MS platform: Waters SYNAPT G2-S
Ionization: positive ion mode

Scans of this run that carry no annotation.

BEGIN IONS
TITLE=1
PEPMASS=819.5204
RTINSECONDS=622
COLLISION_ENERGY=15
819.511 100
790.701 19
800.767 13
785.684 13
803.241 13
738.267 12
645.586 11
805.904 10
756.482 10
791.949 10
804.509 10
753.859 10
817.174 9
810.008 9
791.098 9
797.733 9
728.196 9
646.907 9
804.237 9
794.619 9
END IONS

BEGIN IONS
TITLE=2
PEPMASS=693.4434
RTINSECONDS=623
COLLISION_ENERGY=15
693.444 100
687.925 40
657.342 37
551.892 33
662.617 31
668.579 30
686.557 30
541.315 29
89.059 28
665.621 27
645.392 27
648.067 26
647.817 26
640.680 25
659.996 25
656.296 23
680.102 23
671.243 23
680.089 23
683.031 22
553.102 21
676.634 21
END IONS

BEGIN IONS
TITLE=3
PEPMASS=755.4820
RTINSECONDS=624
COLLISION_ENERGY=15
755.483 100
734.123 55
723.466 48
723.850 43
678.261 37
746.458 36
747.041 36
744.864 35
698.223 32
741.467 32
724.050 31
753.685 29
746.287 29
738.855 28
738.203 27
704.938 26
726.282 26
722.863 26
733.091 26
665.472 25
726.453 24
744.052 24
END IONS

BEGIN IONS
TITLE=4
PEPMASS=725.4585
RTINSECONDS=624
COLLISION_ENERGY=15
725.466 100
725.448 60
712.058 46
644.893 46
711.844 45
715.458 44
580.552 43
715.434 40
432.257 39
716.558 39
712.141 37
571.164 37
89.060 35
712.451 34
673.313 33
723.859 33
694.432 33
698.499 33
570.348 32
670.433 31
647.771 31
697.263 31
END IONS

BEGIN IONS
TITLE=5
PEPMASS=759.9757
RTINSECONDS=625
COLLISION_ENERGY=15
184.074 100
750.814 72
759.978 66
750.083 55
747.460 51
750.977 46
745.479 43
534.653 40
489.300 37
577.693 36
749.767 35
749.234 35
751.641 34
558.007 34
685.095 34
724.452 34
723.654 33
745.965 33
641.747 33
464.534 31
718.897 31
744.710 31
END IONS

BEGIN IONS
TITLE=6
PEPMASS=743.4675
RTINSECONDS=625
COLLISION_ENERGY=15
743.457 100
743.472 49
732.859 25
698.627 21
603.531 19
718.307 16
625.389 15
719.107 15
741.966 15
629.985 14
680.419 13
560.597 13
740.125 12
734.453 12
700.444 12
523.333 12
718.460 12
700.487 12
650.590 11
715.429 11
592.896 11
657.400 11
END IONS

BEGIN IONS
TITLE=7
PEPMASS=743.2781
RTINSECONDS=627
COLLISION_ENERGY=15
741.648 100
732.461 79
732.669 66
741.456 65
133.086 61
702.104 58
603.527 51
743.278 46
701.670 46
705.284 42
733.448 41
716.561 39
729.293 39
685.740 38
737.284 38
733.293 38
603.126 36
715.248 35
737.471 33
675.677 33
735.567 33
513.324 32
END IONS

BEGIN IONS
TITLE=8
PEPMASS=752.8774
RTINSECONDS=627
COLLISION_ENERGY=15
752.873 100
726.626 16
727.133 11
704.440 9
721.060 9
745.380 9
734.249 8
738.642 8
723.453 8
751.147 7
741.453 7
715.066 7
726.284 7
715.656 6
743.633 6
624.381 6
726.115 6
716.267 6
714.027 6
717.222 6
695.910 6
721.950 5
END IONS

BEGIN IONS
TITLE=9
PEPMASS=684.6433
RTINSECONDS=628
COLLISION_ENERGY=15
655.587 100
665.980 88
663.248 78
619.518 77
647.262 74
646.230 69
672.798 64
654.650 64
671.619 64
554.671 59
661.559 57
676.091 56
575.146 55
658.395 55
674.017 52
329.189 52
561.694 52
655.924 52
682.930 52
504.304 51
301.159 50
600.612 49
END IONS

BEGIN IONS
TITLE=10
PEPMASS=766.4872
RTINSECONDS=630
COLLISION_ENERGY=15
766.479 100
764.880 86
732.458 73
757.237 73
742.121 65
758.729 64
753.483 58
736.282 55
714.015 55
709.271 53
758.300 51
753.297 49
731.459 47
656.849 47
762.477 47
200.141 45
732.252 45
755.869 44
752.659 43
662.889 42
756.263 42
613.695 41
END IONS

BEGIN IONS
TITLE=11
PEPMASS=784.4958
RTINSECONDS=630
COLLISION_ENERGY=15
184.073 100
773.662 53
89.059 48
784.492 48
753.135 48
695.757 47
712.240 40
758.298 40
184.077 35
773.492 33
743.458 33
782.498 32
428.264 32
779.840 30
611.376 30
756.495 30
736.000 28
753.469 28
770.480 28
484.970 27
716.466 27
750.195 27
END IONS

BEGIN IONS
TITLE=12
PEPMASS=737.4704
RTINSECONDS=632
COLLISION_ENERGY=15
706.249 100
737.467 94
724.053 91
728.779 89
726.453 77
359.789 74
695.155 70
467.098 69
720.705 66
697.052 64
726.839 64
724.628 56
723.833 56
719.325 54
720.882 53
706.058 52
689.916 50
685.295 47
695.416 47
706.043 47
727.104 47
706.031 47
END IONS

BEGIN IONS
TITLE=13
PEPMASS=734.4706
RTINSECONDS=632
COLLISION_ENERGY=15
734.468 100
723.452 15
707.130 14
631.804 13
612.630 13
577.852 12
659.400 12
706.455 12
725.956 12
687.678 12
728.682 11
89.058 11
635.393 11
732.175 11
701.236 10
724.130 9
379.231 9
680.436 9
724.266 9
593.975 9
504.075 9
697.610 8
END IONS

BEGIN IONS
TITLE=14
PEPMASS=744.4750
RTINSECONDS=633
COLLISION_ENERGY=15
744.469 100
736.836 8
553.581 8
732.458 7
611.375 7
724.908 7
734.429 7
697.429 7
708.326 7
740.327 6
742.305 6
697.443 6
642.399 6
173.104 6
702.415 6
734.124 5
738.466 5
602.887 5
549.096 5
697.641 5
585.968 5
677.181 5
END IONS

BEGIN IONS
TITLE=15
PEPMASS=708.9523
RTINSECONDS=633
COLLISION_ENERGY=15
708.956 100
697.236 43
683.222 42
682.417 30
680.423 30
677.017 30
679.768 30
687.591 27
677.065 26
519.324 25
694.441 25
697.592 25
582.346 24
677.415 24
678.402 24
665.904 23
707.110 23
571.339 22
553.011 22
699.605 22
701.429 22
640.639 21
END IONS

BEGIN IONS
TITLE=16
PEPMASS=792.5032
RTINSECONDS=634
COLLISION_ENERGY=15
792.494 100
792.509 90
443.266 45
724.050 39
724.778 31
578.361 29
755.867 28
738.629 28
503.065 27
790.901 27
672.422 27
771.642 26
767.469 26
765.102 25
730.265 23
689.768 23
756.261 22
780.076 22
766.464 22
755.211 21
89.059 21
602.023 20
END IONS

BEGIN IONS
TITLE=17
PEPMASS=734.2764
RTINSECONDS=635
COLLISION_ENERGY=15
732.656 100
89.060 91
697.272 81
732.032 54
647.801 51
483.978 50
460.284 49
585.560 49
703.455 49
702.429 48
394.238 48
700.232 48
711.780 48
631.376 47
705.249 44
213.110 43
641.613 43
682.614 42
713.419 42
682.529 41
723.453 41
708.211 41
END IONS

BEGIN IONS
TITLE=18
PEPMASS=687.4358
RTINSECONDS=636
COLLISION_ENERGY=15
687.434 100
89.059 21
661.411 19
677.697 18
639.084 18
680.425 17
675.077 17
663.925 17
676.826 16
133.088 16
660.899 15
677.919 15
529.335 15
519.296 15
550.025 15
680.578 14
554.351 14
577.355 14
667.681 14
606.383 13
655.752 13
661.584 13
END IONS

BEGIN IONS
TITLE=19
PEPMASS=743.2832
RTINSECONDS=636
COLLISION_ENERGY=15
730.048 100
706.045 62
721.880 55
89.061 50
735.059 42
743.282 42
741.663 41
719.127 40
588.014 39
669.419 36
227.122 34
705.433 34
708.948 34
741.725 33
496.805 33
466.302 33
714.887 33
701.850 32
689.435 32
741.475 32
549.332 31
654.149 29
END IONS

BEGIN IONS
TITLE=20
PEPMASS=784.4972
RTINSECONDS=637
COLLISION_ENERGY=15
184.073 100
784.493 42
753.474 28
763.132 25
770.743 25
755.115 22
213.110 19
86.096 18
784.508 18
773.313 18
782.439 16
773.477 16
760.661 16
329.190 15
756.084 15
749.136 14
782.693 14
487.771 13
777.090 13
185.079 13
516.559 13
728.785 13
END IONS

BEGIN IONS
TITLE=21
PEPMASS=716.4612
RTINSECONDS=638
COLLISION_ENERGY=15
706.045 100
689.932 99
668.229 97
621.387 86
707.578 80
710.046 78
705.857 68
350.713 66
689.600 62
694.433 61
716.458 59
707.092 55
665.418 53
714.526 51
699.781 49
691.731 48
528.456 47
661.167 47
706.775 47
454.515 46
603.127 46
89.059 45
END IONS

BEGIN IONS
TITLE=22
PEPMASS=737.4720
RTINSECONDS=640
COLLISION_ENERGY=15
701.446 100
737.467 80
661.666 56
713.782 47
489.301 42
706.040 42
210.792 37
315.186 35
533.329 34
621.367 34
729.752 32
716.166 30
577.094 30
707.458 29
719.440 29
712.247 29
89.059 27
517.330 27
730.760 27
719.555 26
730.779 26
548.582 25
END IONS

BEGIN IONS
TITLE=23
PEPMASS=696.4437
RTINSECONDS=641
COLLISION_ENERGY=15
696.443 100
685.414 98
641.608 87
661.416 84
679.834 83
537.333 81
597.528 75
672.596 75
606.992 73
593.388 73
399.249 72
640.968 71
680.425 71
683.749 69
566.995 68
618.789 63
89.062 62
677.054 58
670.404 58
349.207 56
694.438 56
688.695 56
END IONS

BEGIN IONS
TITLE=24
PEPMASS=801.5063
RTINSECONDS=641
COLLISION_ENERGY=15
801.513 100
767.881 92
721.627 84
767.690 78
89.059 71
771.066 71
768.072 65
801.495 63
774.956 63
777.825 60
703.785 59
753.139 53
719.970 52
785.754 51
576.366 49
788.478 49
767.293 46
792.525 43
749.174 42
760.470 41
771.317 41
760.728 40
END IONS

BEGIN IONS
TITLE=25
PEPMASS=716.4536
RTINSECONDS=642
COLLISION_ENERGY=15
89.060 100
690.087 96
670.238 83
552.369 68
679.427 64
643.397 62
714.835 62
661.401 62
568.711 58
682.987 56
707.460 56
704.824 55
688.443 55
701.243 55
684.284 54
691.932 54
536.156 54
703.226 54
425.003 52
159.137 51
707.274 51
710.430 51
END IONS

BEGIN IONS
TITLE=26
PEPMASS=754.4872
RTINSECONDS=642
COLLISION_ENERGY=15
745.789 100
705.925 99
754.495 97
677.754 84
718.436 83
717.668 76
567.145 72
427.260 70
706.931 68
741.456 66
717.617 66
730.168 65
576.029 65
731.784 63
720.652 63
661.409 62
730.592 61
752.852 61
749.447 60
739.939 58
721.052 58
723.977 56
END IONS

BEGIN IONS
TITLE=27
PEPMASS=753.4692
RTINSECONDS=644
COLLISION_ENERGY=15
753.467 100
696.369 14
510.293 13
730.788 12
688.889 11
736.279 11
733.586 10
133.086 10
557.323 8
729.120 8
741.436 8
738.669 8
722.704 8
741.458 8
730.185 8
503.321 8
698.438 8
686.293 8
746.802 8
702.297 7
433.758 7
660.738 7
END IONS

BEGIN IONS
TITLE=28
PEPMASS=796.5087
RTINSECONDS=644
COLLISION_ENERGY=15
796.501 100
796.520 47
758.148 14
764.479 13
746.135 13
89.060 11
542.673 10
764.672 9
689.222 9
783.968 9
772.797 8
749.613 8
758.475 7
738.452 7
787.495 7
785.328 6
505.490 6
781.476 6
768.766 6
531.616 6
770.964 6
785.502 6
END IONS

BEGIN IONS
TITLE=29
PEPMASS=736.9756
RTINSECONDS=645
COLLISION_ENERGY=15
685.428 100
729.131 96
726.855 91
736.965 85
485.801 84
696.874 82
679.760 80
706.942 72
728.463 72
735.362 69
680.075 65
711.600 64
726.434 64
709.253 63
233.813 62
641.804 60
416.266 58
626.735 57
590.367 57
700.103 57
727.274 57
686.217 55
END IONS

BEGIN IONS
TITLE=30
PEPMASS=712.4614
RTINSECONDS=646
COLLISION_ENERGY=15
712.451 100
665.416 20
704.429 20
89.060 19
648.418 14
684.770 13
603.869 12
692.706 11
392.244 10
672.422 10
635.386 10
669.421 10
694.280 9
701.977 9
636.648 9
580.133 9
373.224 9
706.454 8
690.572 8
698.925 8
407.942 8
497.482 8
END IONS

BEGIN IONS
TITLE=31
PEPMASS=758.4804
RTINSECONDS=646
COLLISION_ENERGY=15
184.073 100
758.482 24
726.652 9
125.001 8
185.077 7
748.132 7
633.747 7
669.979 6
734.199 6
733.462 6
731.137 6
687.425 5
747.805 5
600.368 5
744.254 4
745.650 4
315.176 4
283.175 4
749.467 4
717.787 4
552.837 4
743.971 4
END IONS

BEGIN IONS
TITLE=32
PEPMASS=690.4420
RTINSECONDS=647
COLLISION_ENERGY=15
690.446 100
688.655 95
435.262 94
89.059 82
600.885 79
644.443 74
688.439 73
679.823 72
665.563 70
686.765 68
613.370 67
687.421 66
674.815 65
397.428 64
617.632 62
584.499 58
661.155 58
663.197 57
622.132 56
660.653 55
128.078 55
387.237 55
END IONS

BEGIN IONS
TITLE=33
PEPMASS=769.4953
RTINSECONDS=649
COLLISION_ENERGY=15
767.686 100
755.136 92
769.493 78
738.464 54
89.060 46
761.312 45
444.531 43
767.877 43
760.932 40
741.131 38
746.126 38
748.896 38
677.274 36
719.292 36
740.983 36
503.334 35
380.236 32
713.943 31
758.894 31
708.850 31
723.442 30
735.859 27
END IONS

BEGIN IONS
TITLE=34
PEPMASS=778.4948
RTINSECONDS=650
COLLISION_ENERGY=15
778.488 100
597.482 76
721.471 75
767.296 63
778.505 61
747.072 45
738.644 40
768.089 40
689.787 37
765.462 35
746.878 32
748.361 30
571.506 29
722.473 29
765.902 29
774.982 29
575.501 27
710.177 27
764.874 27
747.273 27
742.600 26
738.446 25
END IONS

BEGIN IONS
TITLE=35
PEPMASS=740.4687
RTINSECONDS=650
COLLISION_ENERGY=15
740.463 100
738.676 64
730.302 60
728.944 57
717.687 55
740.474 52
689.032 45
730.248 42
738.745 42
717.125 41
729.269 41
566.100 40
709.253 39
738.821 39
537.677 38
432.268 38
474.297 38
729.117 37
729.454 37
709.636 37
701.474 36
567.091 36
END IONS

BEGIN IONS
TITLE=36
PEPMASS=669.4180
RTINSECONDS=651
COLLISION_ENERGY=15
643.579 100
533.014 90
532.336 66
663.067 64
658.409 63
643.396 60
657.649 58
584.539 58
642.089 55
287.196 54
651.072 54
213.110 53
669.417 53
504.309 53
594.236 53
554.312 52
665.417 51
89.060 46
553.022 45
593.361 44
604.611 44
479.047 43
END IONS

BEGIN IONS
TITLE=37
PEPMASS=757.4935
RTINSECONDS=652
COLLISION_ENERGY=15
184.074 100
712.779 18
755.606 14
668.409 14
745.240 13
640.404 12
751.767 12
729.782 12
618.583 11
743.958 11
735.238 11
125.001 11
715.263 10
721.802 10
512.335 10
729.480 10
673.576 9
733.932 9
751.473 9
728.669 9
423.252 9
728.757 9
END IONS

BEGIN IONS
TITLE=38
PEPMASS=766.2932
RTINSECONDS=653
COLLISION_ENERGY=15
720.452 100
755.876 83
764.484 76
714.331 74
764.688 71
764.294 71
738.463 68
89.060 61
655.016 60
578.860 58
754.447 54
708.198 53
694.429 52
641.147 50
738.630 49
738.784 49
499.809 48
461.481 46
584.855 46
749.868 46
716.201 46
726.605 46
END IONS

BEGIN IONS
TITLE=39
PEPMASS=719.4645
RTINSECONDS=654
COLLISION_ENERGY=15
719.454 100
717.848 77
89.059 51
671.408 50
691.932 49
708.854 49
712.183 49
645.193 45
719.475 44
707.280 43
688.955 40
688.239 39
703.640 36
345.231 36
533.992 34
475.745 33
638.897 32
561.135 31
693.007 30
707.030 29
534.581 29
695.437 29
END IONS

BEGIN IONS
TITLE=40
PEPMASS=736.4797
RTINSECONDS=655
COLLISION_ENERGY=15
678.198 100
89.060 82
708.957 72
680.665 61
490.796 57
676.819 57
703.450 56
718.496 53
470.943 51
700.051 47
417.506 46
712.464 45
717.453 45
683.215 45
709.729 45
133.085 42
399.246 41
381.235 40
699.709 40
637.147 40
725.909 39
720.653 38
END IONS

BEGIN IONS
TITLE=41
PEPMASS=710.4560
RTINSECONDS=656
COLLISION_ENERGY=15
710.447 100
704.612 69
623.370 63
680.427 53
678.926 53
708.858 50
640.203 47
699.614 47
700.244 45
679.078 43
688.567 42
692.846 41
686.453 39
562.551 38
708.954 38
663.925 37
570.366 37
699.765 37
575.149 36
702.829 36
680.934 36
327.212 35
END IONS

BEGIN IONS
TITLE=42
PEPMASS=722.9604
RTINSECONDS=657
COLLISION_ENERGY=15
711.435 100
684.310 99
461.290 98
699.767 96
715.116 90
621.378 89
699.441 83
711.774 82
699.155 77
687.129 76
697.735 76
714.123 76
721.286 74
500.806 72
699.108 71
664.809 70
691.945 70
502.049 67
343.209 65
616.117 64
538.505 63
721.251 60
END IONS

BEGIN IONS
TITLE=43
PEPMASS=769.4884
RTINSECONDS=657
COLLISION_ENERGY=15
769.482 100
757.989 28
716.470 24
614.386 22
758.279 20
751.041 19
585.594 19
534.333 18
732.285 18
563.341 18
752.773 17
726.960 15
708.843 15
744.900 14
724.118 13
767.721 13
578.352 13
731.347 13
740.967 13
767.878 13
738.510 13
680.748 13
END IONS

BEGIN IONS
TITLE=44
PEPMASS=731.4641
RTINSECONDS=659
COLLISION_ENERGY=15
731.460 100
729.663 38
700.265 25
717.441 24
660.242 21
684.761 20
705.428 20
703.935 20
721.269 19
611.216 18
715.973 18
724.442 18
387.239 18
676.253 17
534.911 17
700.450 17
89.061 17
700.246 16
603.862 16
276.165 16
713.583 15
697.422 15
END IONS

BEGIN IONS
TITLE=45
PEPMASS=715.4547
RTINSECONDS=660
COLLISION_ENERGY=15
715.447 100
707.117 30
529.333 29
528.993 25
489.963 25
667.768 22
697.948 19
645.571 17
401.983 16
599.873 16
706.848 16
536.321 15
480.960 15
685.102 15
694.494 15
406.751 15
547.849 14
643.420 14
692.850 14
680.059 14
695.432 14
506.955 13
END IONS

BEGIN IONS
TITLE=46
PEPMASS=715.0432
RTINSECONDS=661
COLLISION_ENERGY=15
715.034 100
673.879 54
703.237 50
63.990 47
659.020 47
698.715 43
713.387 43
705.839 38
511.318 37
540.839 36
439.775 35
500.312 35
640.146 35
689.928 34
631.391 33
704.952 33
692.979 32
680.169 30
544.100 30
541.328 28
663.796 28
671.421 28
END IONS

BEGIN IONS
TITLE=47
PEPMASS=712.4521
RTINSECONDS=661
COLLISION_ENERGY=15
712.451 100
576.372 26
683.547 25
704.605 25
681.274 25
704.427 24
607.767 23
669.758 21
599.880 21
607.631 21
545.333 20
548.590 19
700.520 18
702.997 17
699.433 17
493.304 16
675.258 16
701.939 16
459.291 15
650.746 15
582.025 15
629.959 14
END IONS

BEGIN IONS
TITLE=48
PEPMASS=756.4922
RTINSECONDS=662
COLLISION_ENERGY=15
184.073 100
756.489 28
668.093 16
733.463 14
739.439 14
737.471 13
716.289 13
733.789 13
741.266 13
86.097 12
746.130 12
729.250 12
695.449 12
739.836 11
660.915 11
632.137 11
627.188 11
705.336 11
597.563 11
748.655 10
645.011 10
723.852 10
END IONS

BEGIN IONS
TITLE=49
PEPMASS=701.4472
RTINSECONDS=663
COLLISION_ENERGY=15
701.440 100
624.637 68
664.849 57
680.426 55
501.076 53
89.060 41
698.843 39
636.679 38
133.085 36
680.258 36
687.417 34
563.390 34
574.101 33
692.082 31
692.589 30
600.387 29
660.580 28
699.190 28
577.354 28
639.391 28
692.238 28
597.859 26
END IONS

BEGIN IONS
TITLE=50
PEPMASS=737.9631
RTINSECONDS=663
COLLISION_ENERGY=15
737.970 100
723.457 89
726.284 85
641.673 76
729.464 69
709.264 69
604.184 68
693.153 67
735.647 66
702.859 60
715.944 58
619.397 57
386.245 56
726.792 56
693.422 55
708.947 55
731.994 53
647.611 52
494.701 52
516.315 52
716.281 49
688.442 47
END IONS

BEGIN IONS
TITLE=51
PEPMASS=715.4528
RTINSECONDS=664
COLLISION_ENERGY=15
715.444 100
692.716 48
677.436 45
702.840 36
709.705 30
707.477 29
676.461 28
681.420 27
415.270 27
715.458 25
704.777 25
476.283 25
697.444 24
577.355 23
617.387 23
396.912 22
158.094 21
672.311 21
357.733 20
539.317 19
617.605 19
459.808 19
END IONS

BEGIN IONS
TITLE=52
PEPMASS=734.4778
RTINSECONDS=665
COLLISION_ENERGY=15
588.858 100
734.469 76
726.130 70
705.687 58
703.442 55
709.781 54
726.948 54
581.171 54
731.983 53
687.009 52
710.194 52
715.475 52
696.418 51
723.788 48
723.456 47
647.046 43
389.211 42
466.305 41
725.443 41
555.096 40
712.078 40
726.463 39
END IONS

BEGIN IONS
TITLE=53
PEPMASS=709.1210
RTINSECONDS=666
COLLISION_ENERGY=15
706.130 100
703.443 95
503.717 91
706.973 91
468.532 85
682.718 77
89.059 71
709.127 69
679.829 66
512.054 65
600.662 65
673.839 65
620.055 62
656.737 61
530.578 61
597.389 59
578.166 58
642.066 58
678.089 57
544.801 57
683.695 57
693.932 57
END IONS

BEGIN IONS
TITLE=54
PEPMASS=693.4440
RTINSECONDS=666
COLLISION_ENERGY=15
683.267 100
693.446 90
359.208 64
691.633 64
684.927 64
513.055 63
670.595 62
521.818 58
680.028 58
595.141 57
499.435 54
89.061 53
649.318 53
494.801 53
534.578 52
684.597 52
519.112 50
433.246 46
570.352 45
690.975 45
481.303 44
567.527 42
END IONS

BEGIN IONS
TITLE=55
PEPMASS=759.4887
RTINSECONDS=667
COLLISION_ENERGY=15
184.073 100
759.486 43
733.301 32
716.296 26
676.400 24
757.964 23
683.617 21
757.453 21
730.786 20
748.917 20
371.895 19
728.627 19
648.892 18
656.081 17
727.634 17
714.074 16
659.437 16
693.736 16
733.451 16
757.807 15
461.675 15
726.409 15
END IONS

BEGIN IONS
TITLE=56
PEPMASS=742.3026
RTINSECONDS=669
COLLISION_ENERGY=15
714.846 100
712.744 88
733.470 84
711.722 80
694.843 78
729.120 78
666.416 71
133.086 71
732.577 70
733.794 70
465.476 69
651.205 69
637.388 67
739.147 65
740.772 64
541.321 64
435.268 61
484.224 61
712.238 61
674.433 56
740.667 55
641.990 53
END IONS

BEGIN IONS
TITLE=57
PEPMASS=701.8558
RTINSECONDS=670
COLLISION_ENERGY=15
638.690 100
689.256 87
689.427 77
687.575 74
661.554 73
685.965 73
680.772 68
680.433 68
681.826 66
681.429 65
679.416 65
674.206 64
479.282 63
366.733 62
498.976 59
591.371 59
547.054 59
691.041 59
662.108 58
691.447 57
620.898 56
700.102 56
END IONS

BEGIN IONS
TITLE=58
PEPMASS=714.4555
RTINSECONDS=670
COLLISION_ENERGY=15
682.428 100
498.106 86
702.838 85
703.255 74
678.666 67
537.158 61
701.774 61
692.956 58
341.212 56
685.103 54
213.111 52
586.379 50
685.423 50
708.696 50
588.091 49
705.148 48
707.280 44
711.967 44
686.844 43
592.031 42
417.247 42
697.825 42
END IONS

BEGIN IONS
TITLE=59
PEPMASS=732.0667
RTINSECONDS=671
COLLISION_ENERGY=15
732.065 100
710.655 28
551.547 23
557.542 22
602.041 22
512.850 20
698.421 19
718.788 17
699.418 16
720.855 16
453.281 16
713.639 16
344.217 16
648.200 15
503.907 15
559.087 14
708.885 13
597.711 13
626.998 13
724.032 13
603.587 13
288.196 12
END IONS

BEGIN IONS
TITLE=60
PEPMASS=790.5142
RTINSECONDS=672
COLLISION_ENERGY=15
790.507 100
184.073 62
512.306 40
727.323 40
719.121 37
778.888 35
576.139 34
586.753 31
715.708 29
755.859 27
468.372 27
763.479 25
782.010 25
768.121 25
550.327 24
215.145 24
565.490 24
724.860 24
349.194 23
751.855 23
381.892 23
758.878 23
END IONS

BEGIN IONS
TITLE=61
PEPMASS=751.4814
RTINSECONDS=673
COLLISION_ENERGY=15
690.053 100
741.066 97
719.343 86
749.716 75
695.916 70
730.794 70
749.867 67
703.047 62
727.310 59
718.888 58
710.006 57
652.405 57
684.757 55
742.962 54
749.507 54
745.046 53
719.197 52
570.686 49
451.270 47
735.443 46
726.119 45
721.461 44
END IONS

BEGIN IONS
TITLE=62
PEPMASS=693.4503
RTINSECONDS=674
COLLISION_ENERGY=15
693.447 100
680.259 38
315.179 38
351.011 37
361.690 37
415.931 36
425.934 36
530.819 33
673.255 32
673.075 31
675.170 31
595.360 31
661.283 30
618.083 29
669.256 29
485.288 28
439.260 28
528.526 27
574.755 27
646.727 27
679.695 27
663.082 27
END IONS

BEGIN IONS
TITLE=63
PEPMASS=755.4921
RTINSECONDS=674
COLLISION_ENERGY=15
184.076 100
725.947 69
741.668 68
723.020 68
735.443 61
593.356 52
623.389 51
665.773 51
743.469 51
729.433 50
728.047 46
630.769 46
744.264 46
558.008 45
709.444 43
559.345 43
725.659 42
704.613 41
446.259 41
101.095 40
426.159 40
733.676 39
END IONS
